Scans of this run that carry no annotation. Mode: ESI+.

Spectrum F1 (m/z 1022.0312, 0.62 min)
strong (>30%): 782.663 797.167 943.996 944.063 944.992
medium (5-30%): 101.002 728.269 758.997 793.995 864.257 924.483 948.265 1002.032 1002.429

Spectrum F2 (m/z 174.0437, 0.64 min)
strong (>30%): 131.995 174.043
medium (5-30%): 106.997 108.864 114.039 115.047 118.072 132.085 133.987 145.017 156.957

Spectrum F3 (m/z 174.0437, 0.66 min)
strong (>30%): 174.041
medium (5-30%): 53.951 59.897 108.933 114.031 119.151 125.014 131.936 131.993 132.140 133.995 138.961 144.171 156.962

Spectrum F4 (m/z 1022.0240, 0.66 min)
strong (>30%): 943.988
medium (5-30%): 101.004 138.141 154.098 548.377 625.622 640.731 658.710 685.592 747.712 840.851 945.014 946.000 977.906

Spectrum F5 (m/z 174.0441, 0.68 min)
strong (>30%): 131.993 174.041
medium (5-30%): 103.972 114.039 116.031 119.994 127.063 132.999 133.989 139.953 145.018 156.975 157.966 165.043

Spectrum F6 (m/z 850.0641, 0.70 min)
strong (>30%): 808.006
medium (5-30%): 391.944 411.945 424.887 460.819 526.932 587.086 656.923 675.989 677.015 695.198 725.689 756.581 809.001

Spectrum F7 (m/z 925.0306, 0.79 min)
strong (>30%): 922.012 923.014
medium (5-30%): 565.965 657.978 677.977 789.978
weak (<5%): 321.932 431.958 433.947 451.957 454.938 678.982 922.128 923.140

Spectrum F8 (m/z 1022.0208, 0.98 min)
strong (>30%): 101.004 418.320 439.930 526.499 943.997 945.039 946.021 1008.008
medium (5-30%): 371.354 434.981 649.588 668.688 944.968 985.020

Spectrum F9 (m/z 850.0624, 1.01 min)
strong (>30%): 808.005
medium (5-30%): 125.997 191.869 227.928 299.931 365.015 371.312 451.971 472.934 543.986 655.957 696.002 713.963 738.478

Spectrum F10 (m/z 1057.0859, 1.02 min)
strong (>30%): 136.075 541.409 943.985 944.981
medium (5-30%): 84.041 137.070 437.413 462.971 558.825 643.617 773.073 804.626 932.587 957.642

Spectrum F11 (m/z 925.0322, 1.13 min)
strong (>30%): 922.012 923.013
medium (5-30%): 453.954 677.982 789.999
weak (<5%): 250.909 317.940 342.932 433.944 565.959 566.963 678.963 790.999 923.126

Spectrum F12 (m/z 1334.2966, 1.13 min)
strong (>30%): 171.008 301.149 413.264 1022.150
medium (5-30%): 205.915 264.268 323.921 414.243 671.733 851.121 990.732 1013.641 1017.897 1135.496

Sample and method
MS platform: maXis
Study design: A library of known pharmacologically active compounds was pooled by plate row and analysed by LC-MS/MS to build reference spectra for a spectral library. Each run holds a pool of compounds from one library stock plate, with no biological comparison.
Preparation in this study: Stock compounds (10 mM DMSO) pooled per row into methanol, diluted to 10 µM; Kinetex C18 column, 7 min water-acetonitrile gradient with 0.1% formic acid; Bruker maXis qTOF, positive ESI, data-dependent MS/MS.
Run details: dose: 10 µM; run type: standard; extract: methanol
Dataset: NIH Pharmacologically Active Library
MassIVE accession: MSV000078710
